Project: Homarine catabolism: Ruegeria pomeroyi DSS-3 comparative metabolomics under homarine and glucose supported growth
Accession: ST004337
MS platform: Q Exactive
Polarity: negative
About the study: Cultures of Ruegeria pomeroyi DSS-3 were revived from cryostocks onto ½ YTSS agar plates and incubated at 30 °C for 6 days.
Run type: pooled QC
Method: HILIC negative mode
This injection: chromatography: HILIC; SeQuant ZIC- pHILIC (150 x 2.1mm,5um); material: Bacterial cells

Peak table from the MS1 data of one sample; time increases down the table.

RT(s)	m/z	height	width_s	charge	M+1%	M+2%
97	94.0286	4.7e4	18	-	-	-
97	241.0716	4.0e4	7	-	-	-
97	150.0299	3.7e4	14	-	-	-
97	98.0348	6.3e4	8	-	-	-
97	174.0778	5.7e4	4	-	-	-
97	109.0508	4.6e4	18	-	-	-
97	179.0342	4.5e4	6	-	-	-
97	159.0066	3.8e4	6	-	-	-
97	88.9868	3.6e4	28	-	-	-
98	113.0757	7.5e4	9	-	-	-
98	103.0389	6.2e4	10	-	-	-
99	165.0401	2.2e5	9	-	-	-
99	61.0165	1.8e5	7	-	-	-
99	201.0774	6.0e4	16	-	-	-
99	156.0558	5.3e4	22	-	-	-
99	92.0323	4.4e4	21	-	-	-
100	242.1759	5.9e4	7	-	-	-
100	164.0821	5.8e4	25	-	-	-
100	333.1192	5.7e4	8	-	-	-
100	87.0188	5.2e4	75	-	-	-
100	157.0112	5.0e4	25	-	-	-
100	148.0619	4.8e4	24	-	-	-
100	169.0509	3.5e4	9	-	-	-
102	171.1018	1.7e5	12	-	-	-
102	76.9868	7.8e4	24	-	-	-
102	120.0192	4.6e4	7	-	-	-
102	151.0615	4.1e4	10	-	-	-
105	112.9844	1.5e5	17	-	-	-
105	381.0890	6.1e4	9	-	-	-
105	258.9210	3.4e4	7	-	-	-
106	207.0116	5.8e4	9	-	-	-
106	158.0464	5.6e4	29	-	-	-
106	126.0298	4.5e4	97	-	-	-
106	112.0504	3.5e4	13	-	-	-
107	122.9665	3.4e4	8	-	-	-
108	187.1335	5.8e4	7	-	-	-
108	118.0036	3.9e4	38	-	-	-
109	217.0420	7.0e4	8	-	-	-
109	76.0109	5.5e4	23	-	-	-
109	255.0874	4.7e4	10	-	-	-
109	99.0076	4.7e4	7	-	-	-
109	174.0665	4.0e4	16	-	-	-
109	474.2860	3.4e4	25	-	-	-
109	77.9683	7.6e4	27	-	-	-
109	107.0369	5.4e4	37	-	-	-
109	296.1421	4.1e4	12	-	-	-
109	174.0777	3.9e4	10	-	-	-
109	85.0395	3.5e4	9	-	-	-
110	183.1020	6.9e4	10	-	-	-
111	112.9844	1.4e5	26	-	-	-
112	159.0838	1.7e5	11	-	-	-
112	199.0066	1.2e5	9	-	-	-
112	214.0813	1.1e5	11	-	-	-
112	129.0546	6.3e4	16	-	-	-
112	108.0385	4.2e4	49	-	-	-
112	164.0457	3.5e4	13	-	-	-
113	61.0262	5.7e4	27	-	-	-
113	305.1243	4.7e4	8	-	-	-
114	180.0329	8.6e4	7	-	-	-
114	76.0109	6.0e4	11	-	-	-
114	206.0465	3.6e4	18	-	-	-
115	61.0011	1.9e5	14	-	-	-
115	224.9847	1.3e5	10	-	-	-
115	163.0392	5.4e4	11	-	-	-
115	84.0191	5.2e4	28	-	-	-
116	272.8831	4.0e4	14	-	-	-
117	200.0937	4.3e4	10	-	-	-
118	61.0165	1.6e5	13	-	-	-
118	171.0113	1.4e5	7	-	-	-
118	138.0187	1.3e5	10	-	-	-
118	169.0659	8.6e4	5	-	-	-
119	157.0861	7.4e4	23	-	-	-
119	191.0932	4.5e4	9	-	-	-
119	241.2171	4.1e4	6	-	-	-
119	114.9340	3.8e4	27	-	-	-
120	336.3273	1.2e5	53	-	-	-
120	148.0697	8.9e4	12	-	-	-
120	131.0703	8.1e4	5	-	-	-
120	250.1449	5.0e4	57	-	-	-
120	213.0432	4.4e4	5	-	-	-
121	206.1625	3.9e4	25	-	-	-
122	146.0238	6.7e4	15	-	-	-
122	265.1574	3.8e4	35	-	-	-
122	336.8986	3.5e4	23	-	-	-
123	135.0440	7.4e4	6	-	-	-
123	63.9994	6.6e4	61	-	-	-
123	115.0057	4.2e4	82	-	-	-
124	61.0167	1.7e5	9	-	-	-
125	135.9700	4.5e4	38	-	-	-
125	363.1295	4.1e4	7	-	-	-
126	98.9545	2.8e5	15	-	-	-
126	151.0615	3.9e4	8	-	-	-
126	196.0622	3.4e4	8	-	-	-
127	169.0079	2.3e5	6	-	-	-
127	292.8916	4.4e4	10	-	-	-
128	185.0820	5.5e4	26	-	-	-
128	61.0264	4.2e4	18	-	-	-
129	139.0915	5.4e4	6	-	-	-
129	109.0507	4.0e4	10	-	-	-
129	157.0113	4.0e4	13	-	-	-
130	161.0458	7.9e4	18	-	-	-
130	162.9020	7.8e4	11	-	-	-
131	151.0915	6.7e4	9	-	-	-
132	96.9762	3.0e5	96	-	-	-
132	103.0388	1.8e5	5	-	-	-
132	238.1275	8.0e4	7	-	-	-
132	61.0204	3.9e4	9	-	-	-
132	126.9039	3.9e4	26	-	-	-
133	69.0082	1.1e5	10	-	-	-
133	74.9895	1.1e5	6	-	-	-
133	203.0556	9.5e4	4	-	-	-
133	159.1017	5.7e4	11	-	-	-
133	164.0457	4.6e4	9	-	-	-
133	135.0302	4.6e4	11	-	-	-
133	138.0298	4.4e4	31	-	-	-
133	112.0392	4.1e4	11	-	-	-
133	84.0442	3.7e4	15	-	-	-
133	114.9341	3.6e4	26	-	-	-
133	199.0610	3.4e4	10	-	-	-
134	265.1293	1.7e5	4	-	-	-
134	137.0758	1.7e5	5	-	-	-
134	117.0545	1.3e5	4	-	-	-
134	215.0996	1.2e5	5	-	-	-
134	136.0696	1.1e5	6	-	-	-
134	143.0339	9.1e4	4	-	-	-
134	143.0703	7.2e4	6	-	-	-
134	173.0454	6.6e4	10	-	-	-
134	174.0777	5.7e4	31	-	-	-
135	188.0922	2.4e5	5	-	-	-
135	61.0167	2.3e5	7	-	-	-
135	129.0546	1.3e5	4	-	-	-
135	170.0815	6.6e4	4	-	-	-
135	221.0807	6.0e4	8	-	-	-
135	152.9854	5.3e4	15	-	-	-
135	164.0344	4.9e4	24	-	-	-
135	226.9931	4.3e4	19	-	-	-
135	102.0549	1.3e5	175	-	-	-
135	80.9156	6.3e4	55	-	-	-
135	140.0094	5.6e4	10	-	-	-
136	233.0663	3.0e5	8	-	-	-
136	85.0282	2.1e5	16	-	-	-
137	201.0770	5.4e4	21	-	-	-
137	140.0455	4.8e4	11	-	-	-
137	142.0400	4.1e4	11	-	-	-
137	139.0503	4.0e4	16	-	-	-
137	76.0109	3.9e4	23	-	-	-
137	96.9685	3.5e4	26	-	-	-
138	215.0557	5.3e4	11	-	-	-
138	272.8833	5.2e4	53	-	-	-
138	110.0236	3.6e4	11	-	-	-
139	146.0350	5.5e4	5	-	-	-
140	187.0619	9.9e4	4	-	-	-
140	216.0886	5.3e4	33	-	-	-
140	225.0891	5.0e4	11	-	-	-
140	183.0668	5.0e4	13	-	-	-
140	115.0290	4.6e4	16	-	-	-
140	132.0193	3.9e4	13	-	-	-
140	164.0821	3.8e4	8	-	-	-
140	230.1044	3.7e4	9	-	-	-
141	206.0464	4.0e4	31	-	-	-
142	195.9053	5.8e4	50	-	-	-
142	336.8986	5.6e4	12	-	-	-
142	122.9664	3.3e4	9	-	-	-
143	115.0025	4.8e4	9	-	-	-
143	135.0302	3.8e4	8	-	-	-
143	99.0552	3.4e4	8	-	-	-
144	115.0058	3.3e4	9	-	-	-
145	108.0191	1.1e5	5	-	-	-
145	98.0348	6.3e4	14	-	-	-
145	88.9868	6.0e4	25	-	-	-
145	140.9850	4.4e4	29	-	-	-
145	92.0323	3.7e4	10	-	-	-
145	151.0615	3.5e4	10	-	-	-
145	114.9342	3.5e4	27	-	-	-
146	123.0665	5.7e4	11	-	-	-
146	71.0126	5.0e4	30	-	-	-
147	194.9053	2.7e5	155	-	-	-
148	85.9983	4.1e4	17	-	-	-
148	126.9860	4.0e4	12	-	-	-
148	115.0501	3.9e4	5	-	-	-
148	146.9650	3.5e4	10	-	-	-
149	150.0299	6.1e4	27	-	-	-
149	226.9862	4.1e4	20	-	-	-
150	72.9918	3.6e4	7	-	-	-
150	215.0093	3.4e4	10	-	-	-
151	61.0173	1.5e5	18	-	-	-
151	156.0557	3.6e4	8	-	-	-
153	258.9212	4.4e4	15	-	-	-
154	61.0261	4.7e4	39	-	-	-
154	130.0400	3.0e5	5	-	-	-
154	163.0616	2.8e5	5	-	-	-
154	133.0509	2.7e5	5	-	-	-
154	150.0663	2.7e5	5	-	-	-
154	171.0668	2.6e5	4	-	-	-
154	131.0353	2.4e5	5	-	-	-
154	118.0399	2.3e5	5	-	-	-
154	122.0348	2.0e5	5	-	-	-
154	157.0510	2.0e5	5	-	-	-
154	159.0666	2.0e5	5	-	-	-
154	66.0085	1.8e5	6	-	-	-
